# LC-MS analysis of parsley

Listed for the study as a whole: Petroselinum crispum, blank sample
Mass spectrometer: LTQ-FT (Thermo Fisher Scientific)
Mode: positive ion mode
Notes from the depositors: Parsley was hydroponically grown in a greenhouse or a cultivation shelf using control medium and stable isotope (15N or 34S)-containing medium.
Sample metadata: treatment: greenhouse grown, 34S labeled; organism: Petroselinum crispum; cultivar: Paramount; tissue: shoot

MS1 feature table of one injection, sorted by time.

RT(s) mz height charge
2757 1130.1956 2.9e4 1
2757 526.1949 2.5e4 -
2757 688.2829 2.2e4 -
2761 484.2762 3.6e4 -
2761 482.2605 3.6e4 1
2763 371.2069 5.4e4 -
2763 484.2397 5.4e4 -
2765 681.1678 3.4e4 1
2767 609.2190 4.4e4 1
2767 725.1580 3.5e4 1
2767 475.2182 3.3e4 1
2769 903.2226 3.2e4 1
2771 611.2345 6.7e4 1
2771 873.2110 6.6e4 1
2771 474.2915 3.8e4 -
2771 628.2614 3.2e4 1
2772 783.2001 6.8e4 1
2772 506.2241 3.1e4 1
2772 661.3477 2.7e4 1
2772 552.5123 2.3e4 -
2772 843.2214 2.1e4 -
2774 650.0196 3.6e4 -
2774 736.6847 2.6e4 -
2774 677.1941 2.3e4 -
2775 803.2414 3.8e4 1
2775 503.1920 3.5e4 1
2775 857.2736 2.7e4 -
2775 771.4033 2.1e4 1
2777 411.1291 5.8e4 1
2777 874.3003 4.8e4 1
2777 462.2340 4.4e4 1
2777 436.2183 3.3e4 1
2779 467.2857 5.8e4 1
2779 599.3051 4.6e4 1
2779 695.2943 4.3e4 1
2779 606.4069 4.1e4 1
2779 526.2234 3.6e4 -
2779 883.2527 3.0e4 1
2779 480.4676 2.7e4 -
2779 578.3445 2.3e4 1
2779 503.3224 2.2e4 -
2781 497.2187 8.0e4 1
2781 459.2628 5.6e4 1
2781 650.0260 3.3e4 -
2781 531.3023 2.8e4 1
2782 504.3208 8.3e4 1
2782 1023.3011 5.8e4 1
2782 463.1244 4.3e4 1
2782 526.2123 3.6e4 -
2782 481.2447 2.9e4 -
2782 1105.0123 2.1e4 -
2784 526.2006 3.7e4 -
2784 613.8997 2.9e4 -
2786 596.1540 4.9e4 1
2786 581.5882 3.8e4 -
2786 650.0088 3.6e4 -
2786 690.6338 2.6e4 -
2786 736.6720 2.6e4 -
2786 1043.2703 2.1e4 1
2786 552.5034 2.0e4 -
2789 545.1876 2.7e4 -
2791 562.2139 8.9e4 1
2791 1065.3117 3.2e4 1
2793 612.2507 3.9e4 1
2795 589.1924 6.0e4 1
2795 933.2323 2.7e4 1
2795 624.2297 2.6e4 1
2795 425.0930 2.3e4 -
2795 526.1923 2.2e4 -
2796 307.1025 8.3e4 -
2796 903.2218 3.8e4 1
2796 538.3593 2.3e4 -
2798 770.4579 4.1e4 1
2798 862.4664 3.3e4 1
2800 398.2176 7.1e4 1
2800 845.4398 5.0e4 1
2802 813.2098 8.4e4 1
2802 438.2337 2.6e4 -
2804 1261.3128 4.9e4 1
2804 613.9196 2.2e4 -
2804 736.6982 2.2e4 -
2806 508.2396 4.8e4 1
2806 467.2857 3.6e4 1
2806 1291.3251 2.2e4 1
2806 388.1606 2.1e4 -
2808 650.0270 3.0e4 -
2808 613.9100 2.6e4 -
2808 480.4536 2.1e4 -
2808 1381.2589 2.1e4 -
2810 526.2351 3.4e4 -
2810 650.0503 2.9e4 -
2810 480.4762 2.4e4 -
2810 552.5445 2.0e4 -
2812 538.3595 3.2e4 1
2812 596.1855 2.5e4 -
2814 1189.1981 2.7e4 1
2814 436.2183 2.4e4 1
2814 503.3221 2.1e4 -
2816 650.0168 2.2e4 -
2817 622.3836 4.9e4 1
2817 183.0864 2.1e4 -
2819 605.3758 9.4e4 1
2819 526.1964 2.8e4 -
2819 581.5845 2.7e4 -
2819 596.1373 2.1e4 -
2821 594.2770 2.9e4 1
2821 643.3314 2.2e4 -
2823 434.2027 6.5e4 -
2823 523.3486 4.0e4 1
2823 480.4722 2.7e4 -
2823 613.9323 2.7e4 -
2823 632.2564 2.6e4 1
2825 541.2451 8.9e4 1
2825 498.2553 6.0e4 1
2825 339.0925 3.7e4 -
2825 581.6233 3.6e4 -
2825 449.1083 2.9e4 -
2826 592.3551 1.1e5 1
2826 548.3470 7.2e4 1
2826 635.2725 2.6e4 1
2826 525.2711 2.5e4 -
2826 729.2771 2.3e4 1
2826 503.2891 2.1e4 -
2828 510.2553 1.1e5 1
2828 415.1716 3.4e4 1
2828 650.0043 2.6e4 -
2828 613.8939 2.3e4 -
2828 690.6313 2.1e4 -
2830 535.1090 9.0e4 1
2830 581.6026 3.2e4 -
2830 526.2122 2.9e4 -
2830 526.2016 2.5e4 -
2832 1245.3184 5.3e4 1
2832 477.1398 2.7e4 1
2832 783.2001 2.6e4 1
2832 581.5946 2.3e4 -
2832 690.6484 2.1e4 -
2834 492.2448 4.3e4 1
2834 1051.2592 4.3e4 1
2834 613.9090 2.2e4 -
2836 784.4374 8.5e4 1
2838 476.2495 5.3e4 1
2838 1215.3081 3.5e4 1
2838 477.1399 2.9e4 1
2838 480.4575 2.2e4 -
2840 566.3180 2.2e4 1
2842 581.6104 2.4e4 -
2844 663.2674 4.0e4 1
2844 436.2182 3.7e4 -
2846 793.2567 2.1e4 1
2848 479.1190 6.1e4 1
2848 593.2814 4.7e4 1
2848 592.2245 3.4e4 1
2848 460.2182 2.9e4 1
2850 697.1622 6.0e4 1
2850 468.1142 3.1e4 1
2852 451.0875 7.1e4 -
2852 525.3639 5.4e4 1
2852 550.3230 2.5e4 1
2852 476.1766 2.1e4 1
2854 823.2670 4.5e4 1
2854 342.2306 4.3e4 2
2854 476.2890 2.5e4 1
2854 391.2845 2.1e4 -
2855 997.3209 4.4e4 1
2855 459.1501 3.3e4 1
2855 375.1553 2.8e4 -
2857 649.4017 2.9e4 1
2857 931.4404 2.1e4 1
2861 1083.2648 5.2e4 -
2861 530.3074 4.7e4 1
2863 865.2208 9.9e4 1
2863 399.1653 3.4e4 1
2863 581.5925 2.6e4 -
2863 845.4401 2.2e4 -
2865 737.2306 1.1e5 1
2865 585.2712 9.1e4 1
2865 581.6368 3.0e4 -
2865 569.2973 2.5e4 1
2865 650.0615 2.4e4 -
2865 613.9467 2.3e4 -
2865 828.4641 2.2e4 1
2865 433.0960 2.2e4 1
2866 592.3734 5.9e4 1
2866 636.3816 5.9e4 1
2866 581.6182 3.7e4 -
2866 677.2831 3.5e4 1
2866 526.2289 3.5e4 -
2866 613.9347 2.6e4 -
2866 567.3418 2.6e4 -
2866 480.4708 2.6e4 -
2866 592.3553 2.3e4 -
2868 464.2496 6.7e4 1
2868 1084.2693 3.0e4 1
2870 681.1676 9.1e4 1
2870 723.1420 6.3e4 1
2870 507.1868 6.2e4 1
2870 542.2243 6.1e4 1
2870 339.0925 3.2e4 -
2870 578.2090 2.7e4 -
2870 432.1871 2.3e4 -
2872 1123.3182 2.9e4 1
2872 492.2448 2.5e4 -
2872 1067.3273 2.2e4 1
2874 521.1301 7.9e4 1
2874 670.1994 2.8e4 -
2874 1119.3804 2.8e4 1
2874 655.1778 2.2e4 -
2876 736.6781 2.7e4 -
2880 183.0865 2.9e4 -
2883 581.6112 7.2e4 -
2883 650.0343 6.2e4 -
2883 613.9225 5.8e4 -
2883 736.7026 5.0e4 -
2883 480.4668 4.7e4 -
2883 502.3025 2.9e4 -
2883 920.8747 2.0e4 -
2885 581.6258 3.0e4 -
2885 651.2791 2.6e4 1
2887 646.2635 8.9e4 -
2887 581.5914 8.3e4 -
2887 650.0121 7.9e4 1
2887 526.2031 7.9e4 -
2887 613.9006 6.0e4 -
2887 641.3710 5.7e4 -
2887 690.6359 5.3e4 -
2887 480.4487 5.2e4 -
2887 661.2395 5.1e4 -
2887 651.2278 4.9e4 -
2887 552.5120 4.5e4 -
2887 650.1533 3.8e4 -
2887 442.0137 3.6e4 -
2887 651.2489 3.5e4 1
2887 409.2732 3.3e4 -
2887 652.2004 3.0e4 1
2887 651.0483 2.8e4 2
2887 651.0084 2.2e4 3
2889 641.3897 1.1e5 1
2889 641.4274 1.1e5 -
2889 661.1801 1.1e5 -
2889 641.4060 8.7e4 -
2889 661.2023 8.2e4 -
2889 656.1194 8.0e4 -
2889 656.1616 7.6e4 1
2889 646.2235 7.3e4 -
2889 526.1915 7.1e4 -
2889 613.8862 5.6e4 -
2889 649.9947 5.5e4 1
2889 647.2355 3.7e4 -
2889 652.2435 3.6e4 -
2889 661.2515 2.7e4 -
2889 662.2556 2.4e4 -
2889 656.1002 2.0e4 -
2891 130.2341 1.1e5 -
2891 646.2166 7.7e4 -
2891 1381.2325 5.9e4 -
2891 654.3123 5.8e4 -
2891 736.6847 5.3e4 -
2891 552.5195 4.5e4 -
2891 656.1805 3.4e4 1
2891 1227.7706 3.2e4 -
2891 409.2769 3.0e4 -
2891 920.8436 2.9e4 -
2891 646.2038 2.8e4 -
2891 130.4351 2.8e4 -
2891 356.4640 2.6e4 -
2891 661.2728 2.5e4 -
2891 641.3422 2.4e4 -
2891 661.2882 2.3e4 -
2891 652.2070 2.3e4 1
2891 381.0447 2.2e4 -
2892 641.3808 8.3e4 1
2892 581.5654 6.9e4 -
2892 526.1803 6.2e4 -
2892 649.9823 5.5e4 1
2892 648.0261 5.5e4 -
2892 613.8721 5.0e4 -
2892 480.4278 4.6e4 -
2892 651.2383 4.3e4 1
2892 271.0605 3.1e4 -
2892 650.9612 2.8e4 3
2892 651.2844 2.7e4 1
2892 641.3515 2.5e4 -
2892 661.2603 2.5e4 -
2892 651.3053 2.5e4 1
2892 650.9204 2.1e4 3
2894 581.6001 8.5e4 -
2894 650.0217 7.5e4 1
2894 651.1027 6.5e4 1
2894 651.0940 6.1e4 1
2894 690.6458 5.9e4 -
2894 651.2233 5.8e4 1
2894 1104.9995 3.8e4 -
2894 325.8332 3.5e4 -
2894 850.0144 3.5e4 -
2894 409.2815 3.2e4 -
2894 651.2688 2.9e4 -
2894 651.0538 2.8e4 1
2894 655.1059 2.6e4 -
2894 651.0440 2.6e4 -
2894 381.0554 2.5e4 -
2894 442.0076 2.1e4 -
2896 526.2192 7.3e4 -
2896 480.4609 5.8e4 -
2896 736.6972 4.5e4 -
2896 651.0345 2.7e4 2
2896 920.8640 2.6e4 -
2896 1227.8004 2.5e4 -
2896 334.8670 2.2e4 -
2896 789.3168 2.2e4 -
2898 641.4423 8.0e4 -
2898 661.1636 7.5e4 -
2898 519.1148 3.4e4 -
2898 480.4437 3.1e4 -
2898 662.2020 2.6e4 -
2898 651.3504 2.6e4 1
2900 1105.0272 3.3e4 -
2900 207.1019 2.2e4 -
2901 523.3492 5.3e4 -
2901 480.4709 2.3e4 -
2903 462.2346 7.8e4 1
2903 526.2108 7.5e4 -
2903 613.9102 6.8e4 -
2903 608.3339 5.9e4 1
2903 480.4545 5.1e4 -
2903 680.4089 4.1e4 -
2903 442.0179 3.5e4 -
2903 1004.5548 3.1e4 -
2903 789.3025 2.8e4 -
2903 502.2913 2.6e4 -
2903 381.0503 2.4e4 -
2905 636.4008 9.8e4 1
2905 613.9202 3.5e4 -
2905 652.3934 3.1e4 -
2905 629.2989 2.2e4 -
2907 581.6112 4.8e4 -
2909 787.3629 3.8e4 1
2910 507.1874 2.8e4 -
2912 649.9897 4.0e4 -
2912 690.6114 3.2e4 -
2912 736.6504 3.1e4 -
2912 391.2849 2.3e4 -
2912 399.1653 2.3e4 -
2912 441.9986 2.3e4 -
2914 548.2352 1.0e5 1
2914 526.1839 4.6e4 -
2914 581.5674 4.3e4 -
2914 642.2198 3.0e4 1
2914 480.4301 2.9e4 -
2914 552.4922 2.9e4 -
2914 183.0863 2.1e4 -
2916 613.8877 3.3e4 -
2916 849.9890 2.1e4 -
2918 535.1094 6.3e4 1
2920 682.1260 3.2e4 -
2920 510.2557 2.7e4 -
2920 1104.9756 2.2e4 -
2922 754.4821 6.1e4 1
2922 526.2026 3.5e4 -
2922 650.0118 3.5e4 -
2922 736.6802 2.7e4 -
2922 721.1997 2.7e4 1
2922 557.1512 2.6e4 -
2922 480.4467 2.4e4 -
2922 811.2318 2.2e4 -
2922 552.5120 2.2e4 -
2924 690.6392 2.9e4 -
2924 552.5206 2.4e4 -
2924 710.4558 2.4e4 -
2927 463.1244 8.7e4 1
2927 399.1655 4.9e4 -
2927 581.5769 4.6e4 -
2927 526.1914 4.3e4 -
2927 649.9968 4.0e4 -
2927 690.6222 2.9e4 -
2927 480.4373 2.8e4 -
2927 136.2366 2.7e4 -
2927 552.5007 2.6e4 -
2929 417.1763 8.4e4 1
2929 682.1254 2.4e4 -
2929 291.1341 2.0e4 -
2931 682.1821 3.6e4 -
2931 649.9832 3.0e4 -
2931 492.2448 2.3e4 -
2933 644.3504 6.1e4 1
2935 474.2343 2.6e4 -
2937 680.4267 4.3e4 1
2937 673.3250 3.1e4 -
2937 1381.2528 2.7e4 -
2938 652.3549 3.4e4 1
2938 564.3423 2.3e4 -
2940 526.2249 4.1e4 -
2940 681.1089 2.5e4 1
2940 526.2414 2.4e4 -
2940 581.6331 2.4e4 -
2940 736.7157 2.3e4 -
2942 581.6140 4.7e4 -
2942 518.2246 4.4e4 1
2942 650.0348 3.9e4 -
2942 613.9231 3.4e4 -
